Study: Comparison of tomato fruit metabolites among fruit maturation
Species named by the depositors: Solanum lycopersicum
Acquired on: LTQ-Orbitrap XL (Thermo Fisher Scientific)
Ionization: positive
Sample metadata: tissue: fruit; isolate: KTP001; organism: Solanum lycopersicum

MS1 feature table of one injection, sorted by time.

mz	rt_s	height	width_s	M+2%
578.046	2765	4.0e4	20	-
235.174	2767	4.6e4	20	-
350.305	2770	5.0e4	18	-
199.276	2772	6.3e4	35	-
520.340	2774	7.5e4	16	-
578.167	2774	4.4e4	9	-
199.273	2776	6.0e4	7	-
235.176	2778	6.7e4	20	-
235.184	2779	9.0e4	13	-
433.258	2779	8.0e4	31	-
269.138	2779	3.3e4	66	-
297.242	2783	3.4e4	29	-
327.129	2792	3.7e4	17	-
280.263	2796	6.8e4	15	-
327.113	2798	4.9e4	16	-
235.184	2801	9.6e4	11	-
102.092	2801	3.9e4	9	-
199.281	2805	5.8e4	9	-
578.191	2805	3.8e4	16	-
199.277	2814	5.2e4	9	-
578.087	2814	3.5e4	9	-
578.076	2816	3.6e4	18	-
378.044	2816	3.3e4	49	-
454.293	2818	5.8e4	15	-
111.080	2818	4.6e4	524	-
199.282	2820	5.8e4	29	-
578.139	2820	3.5e4	33	-
226.217	2821	1.7e5	18	-
327.129	2821	4.0e4	16	-
578.252	2821	3.6e4	13	-
327.139	2825	5.1e4	7	-
199.277	2825	5.1e4	11	-
578.151	2825	3.5e4	16	-
296.258	2832	3.1e5	22	-
235.187	2840	4.2e4	20	-
199.284	2843	5.9e4	40	-
811.418	2845	6.2e4	36	-
327.116	2847	5.4e4	27	-
350.305	2854	3.6e4	34	-
327.131	2858	6.2e4	22	-
235.177	2861	6.8e4	32	-
235.175	2865	6.3e4	38	-
199.285	2867	7.1e4	9	-
578.214	2867	4.4e4	16	-
578.285	2867	3.9e4	7	-
199.281	2872	5.8e4	9	-
578.022	2872	3.4e4	16	-
578.102	2874	3.2e4	14	-
341.316	2879	5.8e4	25	-
236.092	2879	5.6e4	386	-
226.217	2881	4.0e4	18	-
327.122	2883	5.4e4	18	-
327.127	2885	5.3e4	11	-
124.039	2885	4.9e4	20	-
235.186	2885	4.4e4	78	-
578.418	2885	4.3e4	9	-
199.286	2894	5.9e4	22	-
235.175	2896	5.4e4	27	-
496.340	2899	1.6e5	15	-
158.003	2903	2.2e5	20	-
327.105	2905	5.2e4	18	-
811.418	2908	6.2e4	20	-
327.113	2910	4.4e4	27	-
199.279	2910	4.1e4	15	-
578.509	2910	3.8e4	24	-
578.444	2912	3.4e4	15	-
235.176	2914	3.6e4	13	-
578.323	2916	3.5e4	13	-
327.095	2919	5.2e4	16	-
296.258	2921	2.1e5	20	-
578.543	2923	3.8e4	11	-
199.282	2925	6.5e4	16	-
578.429	2925	3.5e4	11	-
190.052	2927	3.3e4	264	-
327.111	2936	5.2e4	18	-
578.339	2936	3.9e4	15	-
327.114	2941	5.1e4	26	-
578.357	2941	3.4e4	46	-
327.119	2945	3.6e4	15	-
199.284	2947	6.1e4	13	-
578.200	2947	3.3e4	47	-
327.125	2954	5.1e4	9	-
578.070	2954	3.4e4	35	-
235.174	2956	5.5e4	16	-
113.132	2961	6.3e4	137	-
578.226	2961	3.7e4	31	-
235.176	2963	5.0e4	44	-
578.051	2965	4.2e4	18	-
235.184	2969	8.0e4	7	-
199.285	2970	6.5e4	44	-
327.136	2970	6.3e4	18	-
578.133	2972	3.5e4	24	-
327.130	2974	5.0e4	20	-
578.287	2976	3.3e4	20	-
327.119	2979	5.5e4	20	-
578.361	2979	4.0e4	24	-
235.176	2981	9.0e4	31	-
578.074	2985	3.5e4	7	-
578.171	2985	3.5e4	24	-
578.231	2990	4.2e4	15	-
235.186	2992	6.4e4	16	-
296.258	2996	3.5e4	24	-
327.126	3000	5.8e4	31	-
578.294	3000	3.3e4	9	-
269.247	3007	5.6e4	26	-
578.195	3007	3.9e4	18	-
199.287	3009	7.4e4	18	-
327.109	3009	6.9e4	17	-
139.075	3009	4.8e4	15	-
578.169	3009	3.9e4	9	-
578.144	3009	3.6e4	24	-
578.045	3009	3.3e4	24	-
235.177	3011	7.5e4	18	-
327.115	3011	4.4e4	13	-
327.120	3012	5.0e4	11	-
578.438	3023	3.3e4	15	-
578.456	3027	4.5e4	9	-
280.263	3029	5.0e4	22	-
540.612	3029	3.4e4	11	-
298.274	3031	1.1e5	22	-
199.286	3031	6.2e4	15	-
327.114	3031	6.2e4	9	-
199.289	3036	6.2e4	48	-
327.132	3036	5.3e4	27	-
578.118	3040	4.1e4	11	-
374.363	3045	3.3e4	16	-
370.332	3047	4.2e4	22	-
235.184	3049	8.1e4	24	-
235.176	3051	7.0e4	31	-
378.044	3051	3.8e4	20	-
577.902	3055	4.1e4	7	-
199.283	3058	4.0e4	18	-
327.131	3060	4.0e4	15	-
127.039	3062	1.7e5	417	-
279.159	3062	5.6e4	55	-
149.023	3062	5.5e4	53	-
327.140	3062	4.8e4	15	-
280.263	3064	6.7e4	22	-
205.086	3064	4.3e4	27	-
327.134	3066	4.9e4	11	-
372.347	3067	4.4e4	15	-
327.127	3069	5.8e4	6	-
235.185	3071	7.1e4	18	-
235.176	3071	6.4e4	28	-
297.082	3071	5.9e4	17	-
327.120	3073	4.8e4	15	-
389.112	3075	6.5e4	18	-
578.129	3075	3.9e4	13	-
327.128	3080	4.4e4	13	-
235.177	3084	6.5e4	15	-
578.026	3086	3.5e4	15	-
334.186	3086	3.3e4	11	-
327.139	3090	3.6e4	11	-
578.436	3091	3.5e4	7	-
578.250	3100	3.6e4	15	-
578.214	3100	3.3e4	24	-
327.110	3106	5.7e4	11	-
578.112	3106	3.7e4	20	-
578.135	3106	3.3e4	15	-
110.020	3108	3.9e4	42	-
199.287	3113	5.8e4	16	-
327.116	3113	4.6e4	11	-
327.121	3119	5.7e4	13	-
578.050	3119	3.4e4	28	-
578.120	3124	4.0e4	12	-
199.291	3125	6.1e4	43	-
266.123	3127	3.3e4	50	-
235.186	3129	6.8e4	10	-
235.173	3129	6.1e4	12	-
199.295	3131	5.6e4	11	-
327.126	3131	5.0e4	25	-
235.184	3132	9.6e4	32	-
327.136	3132	4.4e4	27	-
108.044	3142	4.8e4	49	-
578.188	3142	3.3e4	22	-
327.142	3143	4.5e4	17	-
199.293	3145	5.3e4	29	-
327.131	3149	3.7e4	18	-
776.573	3155	5.2e4	31	-
608.268	3156	4.9e4	212	-
327.112	3160	5.3e4	9	-
577.947	3162	3.5e4	13	-
577.958	3164	3.5e4	28	-
732.547	3167	1.2e5	37	-
327.121	3167	5.5e4	39	-
577.986	3167	3.6e4	9	-
688.521	3169	1.9e5	39	10
644.494	3171	2.9e5	35	6
600.468	3173	2.9e5	40	-
578.099	3173	4.0e4	28	-
197.117	3173	3.6e4	157	-
192.066	3175	6.7e4	1335	-
199.289	3175	5.9e4	7	-
327.125	3175	5.0e4	20	-
540.947	3177	3.2e4	11	-
556.442	3178	2.8e5	42	-
425.367	3178	4.4e4	39	-
151.097	3180	7.0e4	48	-
239.149	3180	3.6e4	35	-
107.070	3180	3.4e4	38	-
